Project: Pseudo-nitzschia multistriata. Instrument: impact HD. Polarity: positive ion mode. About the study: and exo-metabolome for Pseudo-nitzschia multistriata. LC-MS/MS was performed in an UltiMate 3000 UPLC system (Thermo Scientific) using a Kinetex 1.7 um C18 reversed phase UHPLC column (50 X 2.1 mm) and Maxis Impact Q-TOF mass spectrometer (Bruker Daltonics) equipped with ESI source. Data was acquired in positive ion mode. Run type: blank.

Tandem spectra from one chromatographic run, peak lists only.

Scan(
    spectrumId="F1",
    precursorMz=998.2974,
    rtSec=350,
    peak_list={167.0245: 101, 223.0402: 140, 239.0725: 100, 284.9919: 161, 299.0461: 447, 300.0461: 126, 355.0577: 999, 356.0580: 308, 357.0560: 146, 359.0168: 374, 360.0145: 109, 361.0148: 105, 371.0909: 468, 372.0913: 137, 373.0768: 130, 429.0807: 385, 430.0814: 143, 445.1130: 183}
)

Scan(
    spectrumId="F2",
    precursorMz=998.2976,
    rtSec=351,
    peak_list={167.0249: 97, 223.0398: 191, 239.0731: 86, 284.9913: 136, 299.0449: 450, 300.0439: 117, 355.0577: 999, 356.0579: 326, 357.0558: 174, 359.0157: 461, 360.0169: 161, 371.0893: 521, 372.0916: 189, 373.0774: 161, 429.0805: 370, 430.0821: 163, 445.1128: 170, 503.1021: 76}
)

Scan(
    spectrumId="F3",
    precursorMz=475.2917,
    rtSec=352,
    peak_list={91.0089: 27, 123.0057: 22, 124.0501: 23, 147.0851: 77, 197.0516: 25, 209.0547: 25, 251.0267: 999, 252.0298: 125, 265.0852: 22, 269.0363: 28, 307.0929: 918, 308.0958: 144, 309.0967: 29, 341.1456: 28, 363.1605: 693, 364.1617: 165, 419.2201: 66, 473.3398: 122}
)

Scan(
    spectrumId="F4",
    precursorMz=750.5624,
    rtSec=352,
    peak_list={88.0683: 999, 89.0709: 81, 192.9189: 60, 197.0506: 58, 231.0427: 46, 237.0846: 49, 277.1231: 47, 351.1710: 70, 495.2641: 56, 519.2601: 179, 551.3212: 118, 570.3190: 47, 607.3881: 98, 663.4514: 121, 669.3281: 51, 685.4418: 42, 691.4204: 58}
)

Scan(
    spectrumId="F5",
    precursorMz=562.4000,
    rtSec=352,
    peak_list={88.0681: 216, 107.9295: 34, 197.0534: 44, 209.0522: 42, 253.0865: 38, 267.1009: 36, 281.2783: 76, 282.2610: 207, 299.2830: 41, 310.2954: 184, 363.1611: 60, 519.2581: 999, 520.2609: 369, 521.2651: 39, 559.4565: 34, 559.5116: 48, 560.4913: 45, 562.3958: 49}
)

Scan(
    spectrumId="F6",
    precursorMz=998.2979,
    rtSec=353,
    peak_list={167.0251: 160, 223.0386: 164, 284.9915: 174, 297.0656: 94, 299.0453: 417, 300.0477: 114, 355.0581: 999, 356.0583: 350, 357.0571: 197, 359.0167: 494, 360.0156: 127, 361.0164: 102, 371.0883: 496, 372.0905: 167, 373.0743: 168, 429.0813: 344, 430.0824: 105, 445.1133: 157}
)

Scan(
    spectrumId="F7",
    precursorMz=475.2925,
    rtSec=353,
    peak_list={170.9845: 62, 197.0530: 40, 209.0572: 49, 251.0257: 999, 252.0286: 104, 255.0967: 32, 269.0381: 60, 279.1020: 32, 307.0923: 799, 308.0976: 188, 363.1619: 850, 364.1658: 124, 391.1944: 34, 419.2256: 40, 473.3405: 264}
)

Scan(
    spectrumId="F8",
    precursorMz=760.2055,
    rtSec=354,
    peak_list={102.0860: 146, 167.0261: 93, 223.0401: 492, 225.0187: 203, 284.9933: 236, 297.0652: 95, 299.0446: 833, 300.0436: 205, 301.0427: 113, 355.0569: 999, 356.0587: 270, 357.0561: 199, 359.0171: 249, 360.0146: 81, 371.0912: 331, 373.0697: 122, 429.0773: 176, 430.0866: 78}
)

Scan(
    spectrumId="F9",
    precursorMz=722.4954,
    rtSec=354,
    peak_list={415.2142: 12, 439.1963: 50, 440.1935: 13, 495.2630: 200, 496.2657: 70, 497.2655: 16, 519.2571: 17, 551.3253: 245, 552.3254: 95, 553.3315: 17, 607.3913: 211, 608.3932: 91, 609.3995: 15, 663.4546: 104, 664.4570: 44, 665.4568: 14, 685.4371: 999, 686.4399: 215}
)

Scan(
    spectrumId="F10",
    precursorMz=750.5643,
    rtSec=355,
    peak_list={88.0675: 999, 89.0733: 47, 166.0679: 53, 239.0650: 59, 255.1169: 52, 345.1452: 52, 496.2616: 59, 519.2648: 138, 607.3911: 63, 608.3901: 70, 665.4384: 50}
)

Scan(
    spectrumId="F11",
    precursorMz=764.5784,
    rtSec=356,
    peak_list={102.0860: 999, 103.0895: 93, 223.0396: 69, 224.0431: 156, 225.0189: 46, 286.9895: 47, 299.0452: 100, 300.0578: 69, 355.0618: 63, 356.0619: 67, 495.2625: 57, 519.2534: 43, 520.2648: 46, 551.3287: 62, 607.3859: 134, 608.3914: 48, 663.4630: 72, 685.4385: 44}
)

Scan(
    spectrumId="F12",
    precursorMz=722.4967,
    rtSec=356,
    peak_list={195.0696: 11, 439.1953: 33, 495.2615: 213, 496.2656: 97, 497.2624: 15, 551.3255: 214, 552.3339: 82, 553.3353: 23, 607.3910: 167, 608.3973: 74, 663.4582: 100, 664.4618: 61, 685.4389: 999, 686.4442: 244, 687.4477: 12, 703.4489: 17}
)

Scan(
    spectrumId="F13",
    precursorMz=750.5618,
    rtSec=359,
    peak_list={88.0675: 999, 89.0739: 57, 107.9287: 65, 122.0610: 74, 137.0207: 80, 179.0796: 66, 181.0556: 64, 193.0578: 64, 207.0773: 80, 211.0785: 58, 413.1771: 72, 419.1691: 56, 495.2561: 59, 519.2497: 73, 551.3250: 119, 579.2635: 54, 607.3918: 86, 663.4510: 90}
)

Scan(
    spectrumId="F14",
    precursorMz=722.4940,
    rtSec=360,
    peak_list={413.1995: 13, 439.1915: 31, 440.1916: 17, 495.2595: 214, 496.2640: 85, 497.2712: 18, 551.3264: 211, 552.3264: 78, 553.3289: 22, 607.3917: 163, 608.3929: 84, 609.4012: 18, 663.4554: 100, 664.4562: 40, 665.4621: 19, 685.4374: 999, 686.4418: 191, 703.4484: 17}
)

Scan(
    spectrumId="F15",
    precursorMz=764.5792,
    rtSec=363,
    peak_list={102.0863: 999, 103.0924: 76, 197.0513: 39, 228.1255: 35, 357.0608: 50, 383.1935: 37, 495.2642: 61, 507.2494: 40, 519.2538: 62, 519.2978: 42, 552.3502: 39, 607.3844: 68, 608.3906: 46, 663.4540: 90}
)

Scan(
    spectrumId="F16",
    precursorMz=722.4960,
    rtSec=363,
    peak_list={439.1925: 23, 495.2611: 149, 496.2608: 39, 551.3243: 145, 552.3297: 32, 553.3295: 13, 607.3899: 117, 608.3946: 51, 609.3972: 12, 663.4560: 80, 664.4606: 57, 665.4552: 14, 685.4373: 999, 686.4416: 210, 703.4487: 12}
)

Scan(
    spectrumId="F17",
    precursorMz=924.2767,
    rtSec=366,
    peak_list={167.0251: 81, 223.0394: 187, 284.9923: 166, 297.0666: 88, 299.0451: 385, 300.0464: 105, 355.0578: 999, 356.0587: 324, 357.0557: 194, 359.0166: 414, 360.0173: 155, 361.0155: 88, 371.0901: 403, 372.0914: 119, 373.0758: 140, 429.0816: 309, 430.0811: 138, 445.1134: 167}
)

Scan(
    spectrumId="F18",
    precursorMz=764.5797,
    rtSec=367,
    peak_list={102.0860: 999, 103.0906: 66, 137.0213: 108, 195.0711: 33, 197.0518: 48, 251.1015: 42, 255.0966: 33, 351.1667: 36, 495.2552: 57, 551.3221: 48, 607.3978: 71, 608.3928: 38, 663.4575: 33, 762.5883: 30}
)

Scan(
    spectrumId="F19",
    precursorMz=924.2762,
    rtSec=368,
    peak_list={167.0249: 105, 223.0401: 182, 284.9915: 171, 297.0656: 79, 299.0452: 412, 300.0463: 87, 355.0574: 999, 356.0577: 332, 357.0556: 196, 359.0162: 456, 360.0166: 152, 361.0140: 90, 371.0893: 408, 372.0904: 149, 373.0740: 120, 429.0805: 331, 430.0807: 136, 445.1131: 130}
)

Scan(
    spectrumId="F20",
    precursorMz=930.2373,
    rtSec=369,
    peak_list={223.0391: 201, 299.0454: 450, 300.0448: 247, 301.0423: 348, 355.0577: 999, 356.0576: 679, 357.0558: 826, 358.0561: 321, 359.0172: 366, 360.0165: 294, 361.0149: 401, 371.0898: 399, 372.0930: 297, 373.0856: 406, 429.0800: 258, 430.0816: 210, 431.0793: 278, 930.2327: 659}
)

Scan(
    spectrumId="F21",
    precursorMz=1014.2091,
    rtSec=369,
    peak_list={251.0942: 22, 351.2088: 26, 929.2318: 928, 930.1384: 23, 930.2352: 999, 931.2333: 765, 932.2278: 347, 933.2313: 232, 934.2280: 51}
)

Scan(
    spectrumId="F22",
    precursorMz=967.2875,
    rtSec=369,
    peak_list={223.0413: 86, 225.0210: 84, 239.0736: 111, 284.9890: 126, 299.0428: 388, 303.0059: 105, 355.0571: 999, 356.0563: 283, 357.0532: 157, 359.0148: 559, 360.0132: 124, 371.0903: 382, 372.0889: 145, 373.0722: 236, 374.0701: 85, 429.0799: 486, 430.0835: 246, 431.0772: 226}
)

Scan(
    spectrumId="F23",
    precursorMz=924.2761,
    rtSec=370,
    peak_list={167.0264: 84, 223.0396: 188, 284.9922: 169, 299.0453: 397, 300.0455: 98, 301.0407: 88, 355.0573: 999, 356.0578: 300, 357.0563: 192, 359.0161: 401, 360.0168: 157, 361.0148: 93, 371.0894: 390, 372.0896: 117, 373.0739: 146, 429.0792: 327, 430.0821: 150, 445.1139: 115}
)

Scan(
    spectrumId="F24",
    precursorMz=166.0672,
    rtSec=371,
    peak_list={83.0139: 196, 107.0178: 28, 124.0491: 999, 125.0341: 39, 148.0522: 109, 152.0313: 31}
)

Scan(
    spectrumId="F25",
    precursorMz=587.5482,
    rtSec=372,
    peak_list={107.9278: 18, 114.0536: 20, 123.0032: 14, 124.0123: 10, 124.9839: 9, 165.0580: 15, 181.0558: 10, 209.0547: 13, 265.0843: 11, 295.1175: 10, 325.1476: 11, 329.1432: 14, 357.1347: 9, 474.3049: 11, 497.2793: 19, 585.4465: 36, 585.5578: 9, 587.5470: 999}
)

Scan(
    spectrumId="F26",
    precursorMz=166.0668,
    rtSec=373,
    peak_list={83.0141: 124, 107.0218: 106, 120.0438: 53, 124.0499: 999, 125.0530: 134, 148.0514: 69}
)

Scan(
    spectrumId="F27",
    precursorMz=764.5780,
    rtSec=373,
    peak_list={100.0712: 41, 102.0861: 999, 103.0884: 56, 108.0425: 31, 123.0054: 34, 193.0532: 47, 291.1056: 37, 461.2095: 32, 495.2493: 36, 551.3264: 53, 607.3876: 70, 608.3971: 33, 681.0318: 32, 685.4491: 30}
)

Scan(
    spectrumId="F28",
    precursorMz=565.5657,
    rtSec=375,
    peak_list={88.0686: 46, 107.9262: 53, 123.0023: 44, 197.0511: 60, 281.2800: 95, 282.2608: 881, 283.2642: 169, 299.2903: 255, 300.2948: 44, 308.2817: 51, 309.3089: 140, 310.2939: 999, 311.3021: 171, 327.3260: 195, 328.3275: 56, 563.2490: 44, 563.3614: 73, 565.5660: 52}
)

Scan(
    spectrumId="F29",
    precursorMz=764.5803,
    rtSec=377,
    peak_list={102.0859: 999, 103.0907: 156, 192.9149: 52, 295.1393: 95, 325.1476: 42, 495.2603: 74, 519.2440: 53, 551.3213: 81, 607.3854: 91, 664.4610: 53}
)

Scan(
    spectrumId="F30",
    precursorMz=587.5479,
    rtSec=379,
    peak_list={107.9269: 30, 114.0507: 81, 123.0042: 35, 137.0222: 41, 137.0637: 56, 144.9549: 30, 255.0993: 57, 307.1446: 61, 341.1459: 28, 497.2616: 33, 497.3077: 32, 511.2334: 29, 538.3079: 34, 580.9215: 33, 587.5480: 999}
)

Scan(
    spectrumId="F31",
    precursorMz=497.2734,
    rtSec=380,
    peak_list={107.9281: 91, 123.0019: 73, 207.0718: 92, 209.0549: 61, 219.0746: 59, 223.0681: 120, 225.0493: 74, 235.1073: 64, 251.1065: 131, 252.1079: 65, 295.1335: 70, 331.1422: 56, 415.1922: 69, 441.2068: 227, 495.2575: 84, 495.3305: 70, 497.2726: 999}
)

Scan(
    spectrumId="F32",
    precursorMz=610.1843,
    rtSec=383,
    peak_list={72.9988: 96, 91.0141: 105, 167.0247: 430, 239.0734: 617, 240.0739: 104, 284.9919: 456, 285.9930: 115, 299.0456: 590, 300.0463: 165, 303.0034: 154, 344.9637: 87, 355.0583: 999, 356.0583: 295, 357.0555: 201, 373.0705: 105, 415.0285: 80, 418.9872: 245, 419.9879: 79}
)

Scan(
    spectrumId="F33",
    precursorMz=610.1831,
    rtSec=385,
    peak_list={72.9985: 103, 91.0135: 151, 149.0116: 118, 167.0247: 371, 239.0732: 676, 240.0748: 166, 284.9915: 490, 285.9933: 139, 299.0449: 641, 300.0467: 181, 301.0449: 96, 303.0041: 219, 355.0581: 999, 356.0587: 320, 357.0545: 201, 415.0281: 94, 418.9865: 292, 419.9887: 97}
)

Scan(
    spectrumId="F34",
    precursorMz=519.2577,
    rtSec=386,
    peak_list={123.0021: 15, 149.0629: 14, 173.0497: 15, 193.0556: 12, 197.0509: 13, 209.0575: 22, 230.1252: 12, 251.1094: 12, 275.1041: 13, 363.1603: 16, 435.2079: 16, 447.3399: 12, 517.2677: 12, 517.3660: 113, 519.2577: 999}
)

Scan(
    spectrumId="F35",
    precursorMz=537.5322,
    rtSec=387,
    peak_list={107.9257: 14, 249.0868: 12, 251.0300: 11, 254.2303: 18, 281.2785: 131, 282.2608: 999, 283.2649: 219, 299.2897: 133, 300.2914: 47, 363.1662: 16, 364.1681: 14, 437.8530: 11, 441.2078: 18, 497.2763: 143, 498.2777: 50, 535.2890: 10, 537.5358: 28}
)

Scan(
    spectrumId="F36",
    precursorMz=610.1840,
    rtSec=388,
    peak_list={72.9983: 132, 91.0173: 82, 123.0042: 153, 167.0244: 446, 239.0724: 452, 255.1033: 84, 284.9927: 235, 293.1194: 86, 299.0468: 431, 300.0443: 96, 301.0447: 120, 355.0555: 999, 356.0594: 210, 357.0548: 222, 358.0525: 85, 373.0840: 124, 418.9864: 299, 580.9377: 88}
)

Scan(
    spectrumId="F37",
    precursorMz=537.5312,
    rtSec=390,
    peak_list={107.9281: 66, 123.0056: 55, 181.0527: 83, 193.0588: 57, 281.2785: 138, 282.2608: 999, 283.2651: 158, 299.2871: 275, 307.0963: 100, 310.2925: 66, 322.8961: 61, 323.1299: 65, 363.1617: 145, 437.8586: 106, 441.2018: 114, 442.2115: 68, 497.2744: 797, 498.2768: 203}
)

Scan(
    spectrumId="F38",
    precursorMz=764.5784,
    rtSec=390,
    peak_list={102.0865: 999, 103.0906: 54, 123.0032: 39, 137.0203: 32, 179.0736: 49, 195.0739: 34, 197.0523: 50, 251.1060: 35, 323.1348: 33, 495.2552: 97, 519.2599: 61, 551.3302: 104, 552.3304: 53, 607.3931: 71, 608.3966: 40, 609.3884: 30}
)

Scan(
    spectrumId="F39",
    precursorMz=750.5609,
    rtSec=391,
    peak_list={86.0508: 46, 88.0679: 999, 89.0718: 86, 123.0052: 90, 124.0468: 61, 195.0722: 57, 198.0517: 66, 237.0874: 53, 267.0968: 52, 319.1738: 50, 353.1738: 61, 409.1809: 48, 419.1811: 48, 421.2508: 48, 437.1889: 52, 607.3920: 60, 663.4583: 92, 748.5623: 54}
)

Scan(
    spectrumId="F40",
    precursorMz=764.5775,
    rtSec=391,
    peak_list={100.0703: 37, 102.0861: 999, 103.0893: 64, 137.0263: 35, 179.0408: 34, 181.0562: 41, 195.0754: 36, 252.1059: 34, 295.1332: 31, 495.2612: 83, 537.2828: 31, 551.3231: 106, 607.3921: 29, 608.3867: 31, 663.4632: 36, 680.3134: 30}
)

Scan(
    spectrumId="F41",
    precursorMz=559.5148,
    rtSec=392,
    peak_list={88.0691: 49, 137.0217: 44, 163.0448: 45, 181.0580: 43, 195.0731: 57, 197.0526: 56, 209.0562: 39, 237.0857: 38, 265.1255: 50, 291.1080: 48, 307.1337: 38, 329.1448: 58, 341.1449: 52, 519.2585: 351, 520.2599: 159, 557.4406: 98, 557.4988: 43, 559.5152: 999}
)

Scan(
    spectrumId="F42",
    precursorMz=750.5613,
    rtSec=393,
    peak_list={86.0531: 60, 88.0680: 999, 89.0719: 126, 91.0088: 48, 137.0205: 46, 311.1266: 48, 317.1212: 57, 321.1230: 57, 341.1411: 52, 495.2735: 75, 495.3235: 50, 551.3241: 56, 607.3868: 53, 619.3045: 46, 663.4990: 44}
)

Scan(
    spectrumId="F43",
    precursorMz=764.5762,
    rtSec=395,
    peak_list={100.0335: 28, 102.0862: 999, 103.0913: 41, 193.0577: 31, 209.0523: 31, 237.0847: 25, 247.1933: 25, 251.1009: 36, 253.0856: 42, 493.2155: 25, 495.2587: 47, 496.2634: 28, 551.3215: 107, 607.3887: 75, 608.4031: 30, 663.4481: 48, 664.4554: 43, 685.4387: 35}
)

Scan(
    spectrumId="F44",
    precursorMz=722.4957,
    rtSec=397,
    peak_list={439.1939: 22, 495.2615: 129, 496.2642: 49, 551.3264: 181, 552.3300: 58, 607.3913: 168, 608.3951: 59, 609.3970: 13, 663.4555: 96, 664.4607: 48, 665.4628: 12, 685.4374: 999, 686.4409: 175, 703.4473: 19}
)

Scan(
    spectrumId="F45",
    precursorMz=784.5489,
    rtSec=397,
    peak_list={106.0248: 12, 118.0843: 85, 119.0890: 30, 122.0588: 999, 123.0611: 92, 124.0496: 409, 125.0520: 27, 439.1967: 36, 495.2622: 113, 496.2601: 36, 551.3244: 130, 552.3329: 54, 553.3298: 14, 607.3936: 148, 608.3936: 42, 663.4550: 108, 664.4608: 40, 781.4218: 13}
)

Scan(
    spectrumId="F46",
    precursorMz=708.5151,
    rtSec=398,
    peak_list={307.1355: 62, 439.1941: 89, 495.2608: 999, 496.2660: 292, 551.3265: 902, 552.3279: 305, 607.3926: 980, 608.3943: 379, 609.3964: 113, 663.4548: 681, 664.4553: 277, 665.4636: 76, 687.4758: 783, 688.4788: 386, 689.4952: 67, 705.3876: 112, 705.5058: 62, 706.3798: 99}
)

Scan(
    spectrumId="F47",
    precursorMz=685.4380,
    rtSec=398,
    peak_list={685.4377: 999}
)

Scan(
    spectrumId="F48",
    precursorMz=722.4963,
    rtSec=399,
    peak_list={439.1966: 30, 495.2609: 163, 496.2640: 52, 497.2671: 12, 551.3263: 192, 552.3292: 69, 553.3320: 15, 607.3907: 168, 608.3947: 68, 609.3968: 14, 663.4555: 101, 664.4593: 51, 665.4601: 12, 685.4377: 999, 686.4413: 218, 703.4490: 14}
)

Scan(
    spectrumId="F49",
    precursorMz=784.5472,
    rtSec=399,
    peak_list={118.0838: 63, 122.0587: 999, 123.0620: 96, 124.0496: 376, 125.0513: 22, 127.0859: 14, 439.1989: 25, 495.2604: 112, 496.2641: 33, 551.3262: 157, 552.3283: 49, 607.3903: 158, 608.3917: 62, 663.4552: 97, 664.4570: 36}
)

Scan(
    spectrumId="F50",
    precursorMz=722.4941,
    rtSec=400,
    peak_list={439.1955: 29, 495.2613: 168, 496.2655: 58, 551.3248: 178, 552.3295: 68, 553.3315: 14, 607.3906: 156, 608.3934: 74, 609.3962: 16, 663.4548: 95, 664.4576: 42, 685.4366: 999, 686.4402: 195, 703.4473: 16}
)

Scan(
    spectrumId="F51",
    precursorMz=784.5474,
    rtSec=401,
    peak_list={118.0844: 49, 122.0586: 999, 123.0612: 120, 124.0496: 381, 125.0334: 16, 125.0521: 33, 439.1938: 16, 495.2590: 94, 496.2627: 43, 551.3258: 158, 552.3278: 59, 607.3901: 157, 608.3929: 44, 663.4537: 97, 664.4562: 39, 665.4672: 10}
)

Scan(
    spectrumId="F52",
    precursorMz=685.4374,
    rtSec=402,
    peak_list={685.4374: 999}
)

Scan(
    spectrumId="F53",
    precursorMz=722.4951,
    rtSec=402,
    peak_list={439.1956: 29, 495.2597: 150, 496.2640: 46, 551.3253: 165, 552.3289: 61, 553.3336: 14, 607.3909: 152, 608.3947: 63, 609.3975: 12, 663.4560: 81, 664.4590: 35, 685.4370: 999, 686.4410: 188, 703.4494: 15}
)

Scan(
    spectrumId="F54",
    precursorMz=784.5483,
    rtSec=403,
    peak_list={118.0839: 92, 121.0496: 10, 122.0586: 999, 123.0615: 127, 124.0494: 340, 125.0512: 44, 127.0864: 22, 439.1939: 14, 495.2620: 85, 496.2615: 33, 551.3235: 143, 552.3271: 71, 607.3909: 138, 608.3951: 42, 663.4560: 71, 664.4600: 36, 781.4365: 14}
)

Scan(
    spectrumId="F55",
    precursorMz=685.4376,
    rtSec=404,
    peak_list={685.4380: 999}
)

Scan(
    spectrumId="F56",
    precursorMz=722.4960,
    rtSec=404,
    peak_list={439.1950: 28, 440.1953: 12, 495.2615: 164, 496.2651: 53, 551.3260: 157, 552.3298: 60, 553.3324: 14, 607.3904: 132, 608.3953: 55, 663.4544: 81, 664.4587: 38, 685.4379: 999, 686.4413: 200, 703.4460: 21}
)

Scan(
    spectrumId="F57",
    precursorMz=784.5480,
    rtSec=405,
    peak_list={118.0842: 82, 119.0863: 23, 122.0587: 999, 123.0606: 110, 124.0498: 397, 125.0532: 21, 127.0856: 15, 197.0504: 15, 495.2640: 84, 496.2661: 29, 551.3248: 146, 552.3262: 27, 607.3911: 90, 608.3882: 53, 663.4568: 44, 664.4566: 35, 781.4611: 16, 782.4439: 19}
)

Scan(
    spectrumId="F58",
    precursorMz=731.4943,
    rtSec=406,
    peak_list={68.9949: 79, 123.0043: 27, 137.0215: 34, 209.0516: 29, 253.0811: 30, 295.1392: 27, 469.1978: 23, 495.2584: 45, 551.3309: 35, 607.3898: 57, 663.4636: 30, 686.4420: 283, 687.4457: 999, 687.6037: 31, 688.4451: 255, 689.4431: 28, 705.4411: 33, 728.4697: 54}
)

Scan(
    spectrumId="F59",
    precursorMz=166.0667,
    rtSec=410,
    peak_list={83.0140: 142, 107.0224: 58, 124.0492: 999, 125.0527: 121, 148.0540: 79, 152.0304: 37}
)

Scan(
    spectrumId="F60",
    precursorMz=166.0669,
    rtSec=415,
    peak_list={79.0087: 42, 83.0153: 177, 124.0489: 999, 125.0481: 46, 139.0612: 43, 148.0530: 159, 166.0671: 43}
)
